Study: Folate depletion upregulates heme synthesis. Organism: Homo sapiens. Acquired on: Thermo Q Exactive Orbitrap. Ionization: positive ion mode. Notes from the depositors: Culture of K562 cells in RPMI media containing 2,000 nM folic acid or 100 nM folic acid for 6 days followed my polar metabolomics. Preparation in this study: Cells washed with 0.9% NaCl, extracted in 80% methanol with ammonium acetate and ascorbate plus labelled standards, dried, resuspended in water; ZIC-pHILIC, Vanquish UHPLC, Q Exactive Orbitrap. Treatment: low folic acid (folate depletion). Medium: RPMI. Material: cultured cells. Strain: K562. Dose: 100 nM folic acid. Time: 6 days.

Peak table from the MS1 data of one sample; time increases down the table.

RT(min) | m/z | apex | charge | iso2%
11.91 | 388.110 | 1.3e5 | - | -
11.91 | 215.030 | 1.1e5 | - | -
11.91 | 154.086 | 1.0e5 | - | -
11.95 | 519.110 | 6.7e5 | 1 | -
11.95 | 279.082 | 3.5e5 | - | -
11.95 | 320.062 | 3.2e5 | - | -
11.95 | 172.024 | 3.1e5 | - | -
11.95 | 321.093 | 2.4e5 | - | -
11.95 | 547.142 | 1.5e5 | - | -
11.95 | 355.098 | 1.1e5 | - | -
11.99 | 520.972 | 7.4e5 | 1 | 17
11.99 | 312.035 | 1.8e5 | - | -
11.99 | 97.029 | 1.6e5 | - | -
11.99 | 389.119 | 1.3e5 | - | -
12.02 | 243.026 | 1.0e6 | 1 | -
12.02 | 344.061 | 9.1e5 | 1 | -
12.02 | 547.973 | 5.2e5 | 1 | 17
12.02 | 523.973 | 4.0e5 | 1 | -
12.02 | 524.956 | 3.1e5 | 1 | -
12.02 | 444.032 | 2.7e5 | - | -
12.02 | 528.925 | 2.0e5 | 1 | -
12.02 | 522.923 | 2.0e5 | - | -
12.02 | 563.950 | 1.3e5 | - | -
12.02 | 302.051 | 1.0e5 | - | -
12.06 | 292.982 | 1.4e6 | 1 | -
12.06 | 152.092 | 1.1e6 | 1 | -
12.06 | 239.139 | 1.1e6 | 1 | -
12.06 | 176.995 | 7.2e5 | - | -
12.06 | 269.029 | 6.6e5 | 1 | -
12.06 | 225.016 | 4.6e5 | - | -
12.06 | 338.065 | 3.9e5 | - | -
12.06 | 127.039 | 3.8e5 | - | -
12.06 | 338.342 | 2.3e5 | - | -
12.06 | 200.165 | 2.0e5 | - | -
12.06 | 308.044 | 1.7e5 | - | -
12.06 | 380.083 | 1.6e5 | - | -
12.06 | 188.116 | 1.6e5 | - | -
12.06 | 421.109 | 1.2e5 | - | -
12.06 | 846.945 | 1.2e5 | - | -
12.06 | 207.006 | 1.2e5 | - | -
12.06 | 109.029 | 1.1e5 | - | -
12.09 | 314.964 | 3.3e5 | - | -
12.09 | 304.066 | 1.4e5 | - | -
12.09 | 441.099 | 1.4e5 | - | -
12.09 | 824.973 | 1.2e5 | - | -
12.13 | 210.061 | 2.7e5 | - | -
12.17 | 390.103 | 1.5e6 | 1 | -
12.17 | 345.045 | 1.1e6 | 1 | -
12.17 | 362.072 | 9.6e5 | 1 | -
12.17 | 362.985 | 6.8e5 | - | -
12.17 | 448.109 | 2.5e5 | - | -
12.17 | 313.019 | 2.3e5 | - | -
12.17 | 256.030 | 1.9e5 | - | -
12.20 | 301.067 | 1.1e6 | 1 | -
12.20 | 367.027 | 4.5e5 | - | -
12.20 | 228.196 | 4.0e5 | - | -
12.20 | 266.967 | 3.9e5 | - | -
12.20 | 243.061 | 3.3e5 | - | -
12.20 | 383.001 | 1.9e5 | - | -
12.20 | 384.967 | 1.7e5 | - | -
12.20 | 230.990 | 9.9e4 | - | -
12.24 | 258.110 | 1.3e6 | - | -
12.24 | 162.076 | 9.8e5 | - | -
12.24 | 132.066 | 7.7e5 | - | -
12.24 | 129.066 | 6.3e5 | - | -
12.24 | 116.071 | 5.8e5 | - | -
12.24 | 84.044 | 5.2e5 | - | -
12.24 | 375.115 | 4.7e5 | - | -
12.24 | 104.107 | 3.5e5 | - | -
12.24 | 348.070 | 2.3e5 | - | -
12.24 | 113.071 | 2.3e5 | - | -
12.24 | 139.018 | 1.2e5 | - | -
12.28 | 155.107 | 1.4e5 | - | -
12.28 | 211.108 | 1.2e5 | - | -
12.31 | 273.072 | 4.2e5 | - | -
12.31 | 353.004 | 2.7e5 | - | -
12.31 | 606.085 | 1.5e5 | - | -
12.31 | 464.082 | 1.2e5 | - | -
12.31 | 463.113 | 1.1e5 | - | -
12.31 | 287.088 | 1.1e5 | - | -
12.35 | 199.108 | 1.1e6 | 1 | 3
12.35 | 505.961 | 7.6e5 | 1 | 11
12.35 | 356.076 | 1.3e5 | - | -
12.35 | 298.187 | 1.1e5 | - | -
12.35 | 279.159 | 1.0e5 | - | -
12.35 | 521.939 | 1.0e5 | - | -
12.39 | 527.942 | 1.0e5 | 1 | -
12.42 | 328.075 | 1.1e5 | - | -
12.50 | 172.133 | 3.3e5 | - | -
12.50 | 360.093 | 2.2e5 | 1 | -
12.50 | 314.048 | 1.2e5 | - | -
12.53 | 189.160 | 1.2e6 | 1 | -
12.53 | 332.061 | 3.4e5 | 1 | -
12.53 | 337.017 | 3.2e5 | 1 | -
12.57 | 315.035 | 1.4e6 | 1 | 3
12.57 | 424.073 | 6.5e5 | 1 | -
12.57 | 424.102 | 3.7e5 | 1 | -
12.57 | 407.046 | 1.4e5 | - | -
12.57 | 429.028 | 1.4e5 | - | -
12.57 | 434.087 | 1.3e5 | - | -
12.60 | 210.040 | 2.5e5 | - | -
12.64 | 185.129 | 1.8e5 | - | -
12.68 | 369.250 | 4.0e5 | 1 | -
12.68 | 241.118 | 3.2e5 | 1 | -
12.71 | 230.114 | 1.1e5 | - | -
12.75 | 306.076 | 3.8e5 | - | -
12.75 | 125.071 | 3.6e5 | - | -
12.75 | 340.063 | 3.1e5 | - | -
12.75 | 112.112 | 1.6e5 | - | -
12.79 | 115.087 | 6.1e5 | 1 | -
12.79 | 259.129 | 2.3e5 | - | -
12.79 | 412.941 | 1.5e5 | - | -
12.79 | 328.057 | 1.2e5 | - | -
12.82 | 357.250 | 3.9e5 | 1 | -
12.82 | 390.959 | 3.0e5 | - | -
12.82 | 988.646 | 2.1e5 | 1 | -
12.82 | 988.584 | 1.1e5 | - | -
12.82 | 934.000 | 1.1e5 | - | -
12.86 | 179.129 | 2.0e5 | - | -
12.86 | 988.822 | 1.3e5 | 1 | -
12.90 | 372.035 | 2.5e5 | - | -
12.90 | 933.777 | 2.1e5 | - | -
12.90 | 988.469 | 1.6e5 | - | -
12.90 | 97.028 | 1.1e5 | - | -
12.90 | 422.093 | 1.0e5 | - | -
12.93 | 405.010 | 4.8e5 | 1 | -
12.93 | 933.722 | 2.3e5 | - | -
12.93 | 598.069 | 2.3e5 | - | -
12.93 | 988.763 | 1.6e5 | - | -
12.93 | 221.113 | 1.0e5 | - | -
12.97 | 603.025 | 1.4e5 | - | -
12.97 | 358.040 | 1.0e5 | - | -
13.01 | 523.999 | 1.3e6 | 1 | -
13.01 | 988.528 | 1.8e5 | - | -
13.01 | 933.946 | 1.4e5 | - | -
13.04 | 545.967 | 5.1e5 | 1 | 17
13.04 | 393.078 | 3.1e5 | 1 | -
13.04 | 563.978 | 2.2e5 | 1 | -
13.04 | 561.945 | 1.5e5 | - | -
13.04 | 494.108 | 1.4e5 | - | -
13.04 | 376.051 | 1.2e5 | - | -
13.08 | 243.158 | 2.9e5 | 2 | -
13.08 | 933.555 | 1.4e5 | - | -
13.08 | 988.883 | 1.3e5 | - | -
13.08 | 710.079 | 1.2e5 | - | -
13.11 | 455.081 | 7.4e5 | 1 | -
13.11 | 477.064 | 1.3e5 | - | -
13.15 | 161.129 | 8.4e5 | - | -
13.15 | 144.102 | 4.4e5 | - | -
13.19 | 229.118 | 2.2e5 | - | -
13.19 | 335.145 | 1.1e5 | - | -
13.22 | 571.850 | 1.1e5 | - | -
13.30 | 72.081 | 2.9e5 | - | -
13.30 | 857.570 | 1.8e5 | - | -
13.30 | 185.092 | 1.7e5 | - | -
13.30 | 857.470 | 1.5e5 | - | -
13.33 | 779.428 | 3.6e5 | - | -
13.33 | 612.766 | 3.0e5 | - | -
13.33 | 189.087 | 2.3e5 | - | -
13.37 | 155.082 | 4.7e5 | - | -
13.37 | 612.910 | 1.8e5 | - | -
13.41 | 612.553 | 1.9e5 | - | -
13.41 | 572.117 | 1.0e5 | - | -
13.44 | 659.825 | 9.9e5 | - | -
13.44 | 659.902 | 7.6e5 | - | -
13.44 | 659.748 | 6.9e5 | - | -
13.44 | 659.672 | 6.2e5 | - | -
13.44 | 714.476 | 5.2e5 | 3 | -
13.44 | 779.611 | 4.3e5 | - | -
13.44 | 659.594 | 3.9e5 | - | -
13.44 | 714.393 | 3.6e5 | - | -
13.44 | 715.061 | 3.3e5 | - | -
13.44 | 396.015 | 1.1e5 | - | -
13.48 | 714.643 | 1.0e6 | - | -
13.48 | 714.727 | 9.4e5 | - | -
13.48 | 714.560 | 9.1e5 | 3 | -
13.48 | 659.980 | 6.4e5 | - | -
13.48 | 714.978 | 5.8e5 | - | -
13.48 | 612.624 | 5.0e5 | - | -
13.48 | 779.701 | 3.6e5 | - | -
13.48 | 660.056 | 3.5e5 | - | -
13.48 | 779.884 | 2.4e5 | - | -
13.48 | 952.521 | 1.5e5 | - | -
13.48 | 714.310 | 1.4e5 | - | -
13.48 | 857.672 | 1.2e5 | - | -
13.52 | 289.139 | 6.4e5 | 1 | -
13.52 | 779.793 | 3.3e5 | - | -
13.52 | 660.134 | 2.9e5 | - | -
13.52 | 571.983 | 2.0e5 | - | -
13.52 | 857.269 | 1.9e5 | - | -
13.52 | 330.073 | 1.0e5 | - | -
13.52 | 536.167 | 1.0e5 | - | -
13.55 | 304.066 | 9.7e5 | 1 | -
13.55 | 367.135 | 6.5e5 | 1 | -
13.55 | 360.033 | 6.3e5 | - | -
13.55 | 366.041 | 3.6e5 | - | -
13.55 | 276.071 | 2.8e5 | - | -
13.55 | 779.337 | 2.8e5 | - | -
13.55 | 286.056 | 2.7e5 | - | -
13.55 | 665.129 | 2.1e5 | - | -
